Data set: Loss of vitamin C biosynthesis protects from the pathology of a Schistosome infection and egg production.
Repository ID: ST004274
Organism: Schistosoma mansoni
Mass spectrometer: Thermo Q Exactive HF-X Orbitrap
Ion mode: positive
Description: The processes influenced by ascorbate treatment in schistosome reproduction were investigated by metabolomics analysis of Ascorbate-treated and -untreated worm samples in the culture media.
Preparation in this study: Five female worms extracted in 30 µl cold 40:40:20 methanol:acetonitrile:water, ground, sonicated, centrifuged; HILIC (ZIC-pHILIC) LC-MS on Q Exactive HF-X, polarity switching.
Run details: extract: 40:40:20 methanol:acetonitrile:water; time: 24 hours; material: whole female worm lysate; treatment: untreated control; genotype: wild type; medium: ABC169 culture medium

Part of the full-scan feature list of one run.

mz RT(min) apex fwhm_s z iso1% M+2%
225.381 0.14 3.5e3 5 - - -
77.881 0.21 1.1e3 26 - - -
223.063 0.32 2.0e3 9 - - -
300.470 0.32 2.0e3 36 - - -
225.376 0.39 4.0e3 24 - - -
77.813 0.43 9.9e2 9 - - -
77.869 0.81 1.2e3 36 - - -
225.381 0.90 3.2e3 16 - - -
77.845 0.97 9.0e2 11 - - -
113.059 1.10 2.5e6 5 - - -
199.132 1.10 2.3e6 10 - - -
409.161 1.10 2.1e6 5 - - -
385.163 1.10 1.9e6 8 - - -
149.132 1.10 1.8e6 5 - - -
213.148 1.10 1.8e6 10 - - -
111.044 1.10 1.8e6 7 - - -
227.200 1.10 1.8e6 6 - - -
288.179 1.10 1.7e6 15 - - -
98.984 1.10 1.7e6 18 - - -
165.127 1.10 1.5e6 11 - - -
239.163 1.10 1.4e6 6 - - -
95.049 1.10 1.4e6 6 - - -
255.195 1.10 1.4e6 6 - - -
237.148 1.10 1.4e6 9 - - -
247.226 1.10 1.3e6 6 - - -
369.169 1.10 1.3e6 5 - - -
488.357 1.10 1.2e6 8 - - -
318.190 1.10 1.0e6 11 - - -
163.148 1.10 1.0e6 11 - - -
185.117 1.10 1.0e6 18 - - -
149.096 1.10 9.7e5 9 - - -
283.226 1.10 9.6e5 7 - - -
171.101 1.10 9.1e5 10 - - -
526.430 1.10 8.9e5 11 - - -
225.148 1.10 8.7e5 12 - - -
103.054 1.10 7.9e5 8 - - -
468.388 1.12 2.4e6 6 - - -
396.331 1.12 2.4e6 10 - - -
568.456 1.12 2.3e6 8 - - -
600.466 1.12 2.3e6 10 - - -
93.070 1.12 2.3e6 11 - - -
463.249 1.12 2.2e6 6 - - -
357.214 1.12 2.2e6 7 - - -
854.566 1.12 2.2e6 8 - - -
488.247 1.12 2.0e6 11 - - -
644.491 1.12 2.0e6 10 - - -
556.441 1.12 1.9e6 10 - - -
135.080 1.12 1.9e6 15 - - -
420.200 1.12 1.9e6 11 - - -
265.106 1.12 1.8e6 6 - - -
223.168 1.12 1.8e6 5 - - -
113.096 1.12 1.8e6 12 - - -
267.171 1.12 1.7e6 7 - - -
250.190 1.12 1.7e6 6 - - -
576.409 1.12 1.7e6 9 - - -
253.179 1.12 1.7e6 15 - - -
490.263 1.12 1.6e6 6 - - -
424.362 1.12 1.5e6 6 - - -
251.163 1.12 1.4e6 16 - - -
634.450 1.12 1.4e6 7 - - -
468.439 1.12 1.3e6 10 - - -
482.403 1.12 1.3e6 8 - - -
373.176 1.12 1.3e6 8 - - -
132.080 1.12 1.3e6 10 - - -
90.055 1.12 1.3e6 10 - - -
316.175 1.12 1.2e6 15 - - -
400.304 1.12 1.2e6 10 - - -
328.211 1.12 1.2e6 10 - - -
390.248 1.12 1.1e6 12 - - -
193.158 1.12 1.1e6 12 - - -
302.195 1.12 1.1e6 8 - - -
332.279 1.12 1.1e6 8 - - -
147.116 1.12 1.0e6 12 - - -
613.367 1.12 9.7e5 7 - - -
750.540 1.12 9.0e5 8 - - -
175.148 1.12 8.4e5 5 - - -
856.584 1.14 2.4e6 8 1 38 -
713.420 1.14 2.4e6 11 - - -
440.356 1.14 2.3e6 7 - - -
512.414 1.14 2.2e6 10 - - -
652.498 1.14 1.8e6 8 - - -
460.149 1.14 1.7e6 12 - - -
620.436 1.14 1.6e6 7 - - -
696.524 1.14 1.6e6 9 - - -
618.404 1.14 1.5e6 8 - - -
379.305 1.14 1.5e6 8 - - -
484.383 1.14 1.5e6 10 - - -
115.039 1.14 1.4e6 17 - - -
532.383 1.14 1.4e6 9 - - -
792.551 1.14 1.3e6 16 - - -
688.518 1.14 1.3e6 8 - - -
86.950 1.14 1.3e6 12 - - -
267.158 1.14 1.2e6 11 - - -
376.304 1.14 1.2e6 6 - - -
444.330 1.14 1.2e6 8 - - -
77.868 1.14 7.0e5 7 - - -
358.221 1.16 2.2e6 12 - - -
403.174 1.16 2.1e6 11 - - -
153.090 1.16 2.0e6 16 - - -
863.632 1.16 2.0e6 12 - - -
127.075 1.16 2.0e6 11 - - -
882.597 1.16 1.8e6 11 - - -
183.137 1.16 1.7e6 10 - - -
258.169 1.16 1.7e6 7 - - -
574.378 1.16 1.6e6 6 - - -
227.127 1.16 1.6e6 16 - - -
231.133 1.16 1.3e6 6 - - -
137.132 1.16 1.3e6 16 - - -
766.534 1.16 1.1e6 11 - - -
272.221 1.16 9.5e5 8 - - -
159.116 1.16 9.4e5 11 - - -
586.378 1.16 8.7e5 7 - - -
260.148 1.16 8.7e5 7 - - -
73.065 1.17 1.3e6 10 - - -
243.684 1.19 2.3e6 9 - - -
754.536 1.19 2.2e6 14 - - -
831.570 1.19 1.8e6 10 - - -
772.584 1.19 1.7e6 10 - - -
249.111 1.19 1.5e6 10 - - -
237.184 1.19 1.4e6 8 - - -
393.285 1.19 1.2e6 10 - - -
614.481 1.19 1.1e6 8 - - -
792.589 1.19 1.1e6 12 - - -
168.101 1.19 1.0e6 9 - - -
555.443 1.19 1.0e6 9 - - -
96.089 1.19 9.1e5 9 - - -
401.158 1.21 2.6e6 14 - - -
167.106 1.21 2.5e6 15 - - -
332.206 1.21 2.4e6 6 - - -
772.618 1.21 2.2e6 10 1 55 -
207.159 1.21 2.2e6 9 - - -
794.567 1.21 2.2e6 11 1 54 -
769.592 1.21 2.1e6 9 - - -
718.572 1.21 2.1e6 9 - - -
79.052 1.21 1.7e6 11 - - -
274.164 1.21 1.7e6 15 - - -
267.195 1.21 1.7e6 14 - - -
261.109 1.21 1.7e6 9 - - -
822.598 1.21 1.5e6 11 - - -
724.525 1.21 1.5e6 12 - - -
284.120 1.21 1.4e6 5 - - -
730.534 1.21 1.3e6 9 - - -
200.127 1.21 1.2e6 11 - - -
320.206 1.21 1.2e6 10 - - -
106.065 1.21 1.1e6 17 - - -
177.127 1.21 1.1e6 10 - - -
828.551 1.21 1.1e6 11 - - -
290.195 1.21 9.7e5 10 - - -
163.111 1.21 9.4e5 15 - - -
124.084 1.21 9.3e5 16 - - -
226.143 1.21 9.0e5 7 - - -
286.273 1.21 8.4e5 10 - - -
90.065 1.21 8.4e5 6 - - -
101.059 1.23 2.5e6 10 - - -
756.551 1.23 2.2e6 12 1 70 -
794.603 1.23 2.2e6 12 1 64 -
183.101 1.23 2.2e6 9 - - -
155.106 1.23 2.0e6 12 - - -
151.111 1.23 2.0e6 11 - - -
184.133 1.23 2.0e6 9 - - -
352.211 1.23 1.9e6 7 - - -
141.090 1.23 1.9e6 14 - - -
216.159 1.23 1.8e6 10 - - -
552.258 1.23 1.8e6 5 - - -
74.096 1.23 1.8e6 11 - - -
755.539 1.23 1.7e6 10 - - -
197.153 1.23 1.7e6 15 - - -
193.122 1.23 1.7e6 7 - - -
652.408 1.23 1.7e6 9 - - -
258.206 1.23 1.5e6 14 - - -
139.075 1.23 1.5e6 12 - - -
156.101 1.23 1.4e6 9 - - -
285.122 1.23 1.4e6 12 - - -
79.052 1.23 1.4e6 12 - - -
774.598 1.23 1.2e6 9 - - -
154.122 1.23 1.1e6 5 - - -
262.179 1.23 1.1e6 10 - - -
274.200 1.23 1.1e6 7 - - -
82.065 1.23 1.0e6 16 - - -
81.033 1.23 8.8e5 10 - - -
139.111 1.25 2.5e6 14 - - -
646.399 1.25 2.4e6 6 - - -
165.078 1.25 2.2e6 7 - - -
720.551 1.25 2.0e6 7 - - -
167.083 1.25 2.0e6 10 - - -
627.533 1.25 1.8e6 7 - - -
120.044 1.25 1.7e6 9 - - -
840.572 1.25 1.6e6 6 - - -
628.537 1.25 1.4e6 8 - - -
165.091 1.25 1.1e6 17 - - -
169.122 1.25 1.1e6 15 - - -
153.127 1.25 1.1e6 18 - - -
781.619 1.25 1.0e6 5 - - -
188.128 1.25 9.2e5 18 - - -
143.106 1.25 8.1e5 12 - - -
755.604 1.27 2.4e6 6 1 73 -
272.185 1.27 2.4e6 8 - - -
186.148 1.27 2.0e6 10 - - -
168.138 1.27 1.9e6 15 - - -
521.334 1.27 1.8e6 8 - - -
